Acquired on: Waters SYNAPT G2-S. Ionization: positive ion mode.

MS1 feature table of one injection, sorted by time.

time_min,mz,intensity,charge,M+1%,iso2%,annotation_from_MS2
11.20,426.9895,5.9e4,-,-,-,
11.20,292.9589,5.0e4,-,-,-,
11.20,268.9976,3.1e4,-,-,-,
11.20,398.9220,2.0e4,-,-,-,
11.20,631.1469,1.6e4,1,27,-,
11.20,480.9251,1.5e4,-,-,-,
11.20,586.8890,1.2e4,-,-,-,
11.27,198.9741,3.2e5,-,-,-,
11.27,164.9298,2.2e5,-,-,-,
11.27,216.9845,1.5e5,-,-,-,
11.27,186.9118,8.4e4,-,-,-,
11.27,369.0056,7.2e4,-,-,-,
11.27,260.9481,5.3e4,-,-,-,
11.27,347.0242,5.2e4,-,-,-,
11.27,195.0028,4.5e4,-,-,-,
11.27,260.1712,2.9e4,-,-,-,
11.27,562.9283,1.6e4,-,-,-,
11.35,316.9200,6.2e4,-,-,-,
11.35,274.9096,3.9e4,-,-,-,
11.35,234.9174,3.4e4,-,-,-,
11.35,340.8811,3.1e4,-,-,-,
11.35,379.0833,2.9e4,-,-,-,
11.35,446.8451,2.5e4,-,-,-,
11.35,615.1723,2.2e4,-,-,-,
11.35,380.8731,2.1e4,-,-,-,
11.35,356.9124,1.9e4,-,-,-,
11.35,438.9149,1.7e4,-,-,-,
11.35,422.8835,1.5e4,-,-,-,
11.35,462.8758,1.5e4,-,-,-,
11.35,250.9486,1.5e4,-,-,-,
11.35,504.8856,1.3e4,-,-,-,
11.35,408.1461,1.1e4,-,-,-,
11.41,493.1623,4.1e4,-,-,-,
11.47,274.9898,9.2e4,-,-,-,
11.47,256.9795,7.8e4,-,-,-,
11.47,142.9481,5.3e4,-,-,-,
11.47,401.2127,1.9e4,-,-,-,
11.47,124.9376,1.5e4,-,-,-,
11.56,234.9976,7.5e4,-,-,-,
11.56,120.9662,1.3e4,-,-,-,
11.62,244.0789,9.0e4,1,9,9,
11.62,143.0315,1.5e4,-,-,-,
11.62,191.0766,1.4e4,-,-,-,
11.70,364.1206,1.1e6,1,12,2,C12H23NNaO10+
11.70,428.0354,5.8e5,1,10,-,
11.70,380.0941,2.7e5,1,12,7,
11.70,450.0172,2.6e5,-,-,-,
11.70,136.0618,1.1e5,-,-,-,
11.70,484.2745,2.1e4,-,-,-,
11.70,250.0934,1.5e4,-,-,-,
11.70,246.1558,1.4e4,-,-,-,
11.76,259.1286,3.0e4,-,-,-,
11.76,277.1387,2.8e4,-,-,-,
11.76,213.1232,2.6e4,-,-,-,
11.76,130.0863,1.9e4,-,-,-,
11.85,324.1282,7.9e5,1,11,-,
11.85,342.1387,5.8e5,1,11,-,C12H24NO10+
11.85,306.1178,4.9e5,1,11,-,C12H20NO8+
11.85,288.1072,2.9e5,-,-,-,C12H18NO7+
11.85,162.0761,1.7e5,-,-,-,
11.85,144.0655,1.0e5,-,-,-,
11.85,180.0867,9.9e4,-,-,-,
11.85,222.0969,7.7e4,-,-,-,
11.85,228.0864,6.1e4,-,-,-,
11.85,204.0863,5.7e4,-,-,-,
11.85,156.0656,5.0e4,-,-,-,
11.85,184.0733,4.9e4,-,-,-,
11.85,126.0550,3.0e4,-,-,-,
11.85,186.0759,1.9e4,-,-,-,
11.85,145.0495,1.9e4,-,-,-,
11.85,127.0388,1.5e4,-,-,-,
11.85,138.0549,1.4e4,-,-,-,
11.91,283.0185,1.9e5,-,-,-,
11.91,567.1948,7.6e4,-,-,-,
11.91,265.0080,6.5e4,-,-,-,
11.91,346.0401,5.6e4,-,-,-,
11.91,457.1666,4.0e4,-,-,-,
11.91,112.0506,3.7e4,-,-,-,
11.91,130.0498,3.4e4,-,-,-,
11.91,305.0002,2.5e4,-,-,-,
11.97,349.0698,2.6e4,-,-,-,
11.97,425.2373,2.3e4,-,-,-,
12.06,152.0567,5.5e5,-,-,-,C5H6N5O+
12.06,277.1022,4.3e4,-,-,-,
12.06,148.0604,1.3e4,-,-,-,
12.12,640.0422,1.1e5,-,-,-,
12.12,422.2227,7.1e4,-,-,-,
12.12,239.1498,3.0e4,-,-,-,
12.12,130.0861,2.7e4,-,-,-,
12.12,450.0166,2.4e4,-,-,-,
12.20,428.0349,2.9e5,1,11,2,
12.20,812.4026,3.8e4,1,13,-,
12.26,633.2314,2.7e5,-,-,-,
12.26,508.0004,2.5e5,-,-,-,
12.26,283.0182,2.2e5,-,-,-,
12.26,566.1918,1.6e5,-,-,-,
12.26,646.1563,5.6e4,-,-,-,
12.26,664.7819,3.1e4,2,72,-,
12.26,410.0239,1.8e4,-,-,-,
12.26,127.0388,1.5e4,-,-,-,
12.26,273.1075,1.5e4,-,-,-,
12.41,232.1400,2.2e4,-,-,-,
12.41,422.2225,2.2e4,-,-,-,
12.41,789.3854,1.8e4,-,-,-,
12.41,848.3971,1.5e4,2,57,-,
12.41,272.1710,1.2e4,-,-,-,
12.41,280.0953,1.2e4,-,-,-,
12.47,613.1566,7.5e6,1,32,17,
12.47,484.1146,1.7e6,1,17,-,
12.47,775.2087,9.6e5,1,29,-,
12.47,355.0731,8.0e5,-,-,-,
12.47,538.1245,2.7e5,-,-,-,C18H28N5O10S2+
12.47,635.1381,2.5e5,-,-,-,
12.47,595.1458,2.4e5,-,-,-,
12.47,409.0830,1.9e5,-,-,-,
12.47,651.1118,1.8e5,-,-,-,
12.47,130.0499,1.8e5,-,-,-,
12.47,307.0822,1.6e5,2,24,-,
12.47,231.0430,1.5e5,-,-,-,
12.47,757.1979,1.5e5,1,32,-,
12.47,308.0883,8.0e4,-,-,-,
12.47,348.0691,6.4e4,-,-,-,
12.47,550.1244,5.9e4,1,22,-,
12.47,257.0762,3.7e4,-,-,-,
12.47,243.0429,3.3e4,-,-,-,
12.47,379.1029,3.2e4,-,-,-,
12.47,421.0826,2.9e4,-,-,-,
12.47,177.0325,2.9e4,-,-,-,
12.47,346.0873,2.7e4,-,-,-,
12.47,179.0483,2.2e4,-,-,-,
12.47,479.2438,1.3e4,-,-,-,
12.56,486.1794,1.1e5,1,21,-,C18H32NO14+
12.56,504.1896,8.0e4,1,19,-,
12.56,526.1711,3.5e4,-,-,-,
12.56,325.1121,3.3e4,-,-,-,
12.56,542.1452,2.6e4,-,-,-,
12.56,145.0494,2.2e4,-,-,-,
12.56,162.0758,2.0e4,-,-,-,
12.56,324.1282,1.8e4,-,-,-,
12.56,163.0600,1.4e4,-,-,-,
12.56,342.1386,1.2e4,-,-,-,
12.56,180.0873,1.2e4,-,-,-,
12.62,527.1559,2.1e6,1,18,4,
12.62,543.1296,1.5e6,1,17,9,
12.62,246.0967,2.4e4,-,-,-,
12.70,508.0002,2.7e4,1,13,-,
12.85,232.0367,2.6e4,-,-,-,
12.85,151.0863,1.2e4,-,-,-,
12.85,249.0627,1.1e4,-,-,-,
12.91,329.1920,1.9e4,-,-,-,
12.91,431.2341,1.4e4,-,-,-,
12.97,184.0732,2.7e6,1,5,1,C5H15NO4P+
12.97,124.9999,1.6e5,-,-,-,
12.97,104.1071,1.3e5,-,-,-,
12.97,262.0500,4.0e4,-,-,-,
12.97,795.2828,2.6e4,-,-,-,
12.97,222.0290,2.0e4,-,-,-,
12.97,206.0548,1.7e4,-,-,-,
13.05,250.0930,1.0e5,1,11,-,
13.05,399.1427,4.4e4,1,17,-,C15H23N6O5S+
13.05,298.0959,3.2e4,1,12,-,C11H16N5O3S+
13.12,295.1490,2.3e4,1,16,-,
13.12,136.0616,1.5e4,-,-,-,
13.12,277.1386,1.3e4,-,-,-,
13.12,259.1282,1.2e4,-,-,-,
13.26,542.1451,1.5e5,-,-,-,
13.26,526.1712,6.6e4,-,-,-,
13.26,504.1893,6.5e4,1,17,-,
13.26,486.1790,1.8e4,-,-,-,
13.26,342.1382,1.2e4,-,-,-,
13.55,122.0713,1.7e4,-,-,-,
13.70,746.2074,1.8e4,-,-,-,
13.76,666.2413,2.2e5,1,24,-,
13.76,704.1970,1.4e5,-,-,-,
13.76,688.2229,8.0e4,-,-,-,
13.76,648.2308,5.8e4,-,-,-,
13.76,847.6066,1.2e4,-,-,-,
13.84,705.1816,1.3e6,1,23,11,
13.84,689.2078,8.6e5,1,23,6,
13.84,839.4040,4.0e4,-,-,-,
13.84,839.5003,3.5e4,-,-,-,
13.84,839.3535,3.4e4,1,12,-,
13.84,325.1118,2.9e4,-,-,-,
13.84,799.3838,2.7e4,-,-,-,
13.84,839.4588,2.6e4,-,-,-,
13.84,799.4697,1.9e4,-,-,-,
13.84,839.5617,1.4e4,-,-,-,
13.91,799.5247,3.4e4,-,-,-,
13.91,799.4826,3.4e4,-,-,-,
13.91,799.5738,3.4e4,-,-,-,
13.91,763.0928,2.3e4,-,-,-,
13.91,763.2741,2.3e4,-,-,-,
13.91,763.3216,2.1e4,-,-,-,
13.91,730.0486,1.6e4,-,-,-,
13.91,763.0460,1.5e4,-,-,-,
13.91,799.2857,1.4e4,3,221,-,
13.91,763.1327,1.3e4,-,-,-,
13.97,808.8461,2.9e4,-,-,-,
13.97,808.7972,2.8e4,-,-,-,
13.97,808.8953,2.7e4,-,-,-,
13.97,808.7461,2.7e4,1,17,-,
13.97,808.6967,2.4e4,-,-,-,
13.97,808.6469,1.5e4,-,-,-,
13.97,808.5932,1.3e4,2,88,-,
13.97,809.0442,1.2e4,-,-,-,
14.26,457.2009,1.4e4,-,-,-,
14.40,704.1972,8.5e4,-,-,-,
14.40,666.2411,4.7e4,1,24,-,
14.40,688.2225,3.2e4,-,-,-,
14.55,613.1559,1.3e4,1,27,-,
14.75,828.2944,3.4e4,1,36,-,
14.84,309.1646,2.3e4,-,-,-,
14.84,225.1231,1.5e4,-,-,-,
14.84,765.0872,1.4e4,-,-,-,
14.84,814.4151,1.4e4,-,-,-,
14.84,814.3270,1.4e4,-,-,-,
14.84,828.7808,1.3e4,-,-,-,
14.84,746.2153,1.3e4,3,113,-,
14.84,291.1540,1.1e4,-,-,-,
14.90,814.1434,2.1e4,-,-,-,
14.90,746.3805,2.0e4,-,-,-,
14.90,746.2977,2.0e4,-,-,-,
14.90,814.2328,1.8e4,-,-,-,
14.90,814.0515,1.5e4,-,-,-,
14.90,813.9605,1.4e4,-,-,-,
14.90,828.8769,1.2e4,-,-,-,
14.90,829.0549,1.2e4,-,-,-,
14.90,759.8867,1.1e4,-,-,-,
15.04,605.3068,2.7e4,2,70,-,
15.10,404.1734,1.6e4,1,23,-,
15.19,551.3001,2.9e4,2,60,-,
15.19,266.1595,1.5e4,-,-,-,
15.25,203.1502,1.1e5,1,10,4,
15.39,832.2379,6.9e4,1,79,65,
15.59,246.1811,1.7e5,1,11,1,
15.81,829.6642,1.2e4,1,57,-,
15.87,843.6793,1.7e4,1,55,-,
15.87,817.6637,1.4e4,1,50,19,
15.93,355.0690,2.6e4,-,-,-,
15.93,281.0506,2.0e4,1,26,17,
15.93,831.6787,1.4e4,1,51,19,
15.93,341.0170,1.3e4,1,30,24,
16.01,845.6941,1.7e4,1,52,22,
16.97,686.1986,2.6e4,-,-,-,
17.17,758.2186,6.1e4,1,72,60,
17.17,685.2006,3.3e4,-,-,-,
17.17,761.2173,1.7e4,-,-,-,
17.25,687.1986,1.1e4,1,47,21,
17.37,684.1999,5.5e4,-,-,-,
